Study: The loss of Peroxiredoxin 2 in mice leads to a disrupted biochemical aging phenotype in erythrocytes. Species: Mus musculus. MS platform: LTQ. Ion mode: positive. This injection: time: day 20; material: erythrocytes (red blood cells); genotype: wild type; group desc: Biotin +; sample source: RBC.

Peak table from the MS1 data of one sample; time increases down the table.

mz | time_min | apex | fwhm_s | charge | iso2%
592.9 | 3.56 | 2.1e4 | 2 | - | -
563.8 | 3.56 | 2.0e4 | 3 | 1 | -
412.7 | 3.56 | 1.8e4 | 3 | - | -
413.5 | 3.56 | 1.6e4 | 4 | - | -
406.3 | 3.56 | 1.5e4 | 3 | - | -
453.0 | 3.56 | 1.4e4 | 4 | - | -
320.3 | 3.56 | 1.4e4 | 4 | - | -
414.4 | 3.56 | 1.1e4 | 4 | - | -
624.8 | 3.56 | 9.1e3 | 2 | - | -
457.0 | 3.56 | 8.0e3 | 3 | - | -
565.9 | 3.56 | 7.2e3 | 3 | - | -
219.1 | 3.57 | 4.7e4 | 3 | - | -
578.0 | 3.57 | 4.4e4 | 1 | - | -
381.9 | 3.57 | 3.9e4 | 2 | - | -
427.2 | 3.57 | 3.8e4 | 3 | - | -
413.0 | 3.57 | 3.0e4 | 4 | - | -
254.1 | 3.57 | 2.4e4 | 2 | - | -
450.6 | 3.57 | 2.2e4 | 2 | - | -
562.9 | 3.57 | 1.5e4 | 2 | 1 | -
399.2 | 3.57 | 1.3e4 | 3 | - | -
140.2 | 3.57 | 1.3e4 | 14 | - | -
422.2 | 3.57 | 1.2e4 | 3 | - | -
350.1 | 3.57 | 1.2e4 | 2 | - | -
398.1 | 3.57 | 1.1e4 | 3 | - | -
387.3 | 3.57 | 1.0e4 | 2 | - | -
460.0 | 3.57 | 9.0e3 | 3 | - | -
455.0 | 3.57 | 9.0e3 | 2 | - | -
617.3 | 3.57 | 7.8e3 | 2 | - | -
351.2 | 3.57 | 7.4e3 | 2 | - | -
467.1 | 3.57 | 7.3e3 | 5 | - | -
458.9 | 3.57 | 7.2e3 | 4 | - | -
372.3 | 3.57 | 7.0e3 | 6 | - | -
408.5 | 3.57 | 6.8e3 | 7 | - | -
621.0 | 3.57 | 6.5e3 | 4 | - | -
610.8 | 3.57 | 3.0e4 | 2 | - | -
311.1 | 3.57 | 2.4e4 | 2 | - | -
444.0 | 3.57 | 2.1e4 | 3 | - | -
296.5 | 3.57 | 1.9e4 | 4 | - | -
610.0 | 3.57 | 1.1e4 | 3 | - | -
760.1 | 3.57 | 1.1e4 | 2 | - | -
